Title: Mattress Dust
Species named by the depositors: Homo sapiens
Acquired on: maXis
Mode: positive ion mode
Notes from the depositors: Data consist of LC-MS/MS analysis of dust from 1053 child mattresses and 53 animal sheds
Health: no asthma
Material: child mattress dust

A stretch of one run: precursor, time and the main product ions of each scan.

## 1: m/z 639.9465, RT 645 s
133.0894:97 144.0776:100

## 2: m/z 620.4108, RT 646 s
177.1124:5 377.2128:3 617.5521:2 618.4394:3 620.4113:100

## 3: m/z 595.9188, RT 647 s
133.0848:100 144.0775:81 166.0902:96 177.1094:97

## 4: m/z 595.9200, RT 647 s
133.0878:72 144.0790:51 177.1135:100

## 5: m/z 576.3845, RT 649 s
177.1153:4 576.3833:100

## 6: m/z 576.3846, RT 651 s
144.0791:5 166.0925:3 574.5653:3 576.3833:100

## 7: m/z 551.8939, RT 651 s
144.0779:97 166.0916:84 210.1189:77 525.2835:100

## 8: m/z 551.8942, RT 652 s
133.0851:87 177.1143:100 377.2154:53

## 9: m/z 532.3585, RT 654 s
133.0898:4 144.0781:7 177.1142:6 395.2186:6 469.3500:4 481.2567:4 532.3575:100

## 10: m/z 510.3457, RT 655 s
509.3812:9 510.3455:100 510.5555:11

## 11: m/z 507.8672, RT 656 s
133.0875:82 144.0768:100 177.1141:88 333.1924:87

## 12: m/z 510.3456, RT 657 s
133.0829:6 144.0736:6 177.1151:7 481.2549:7 510.3450:100
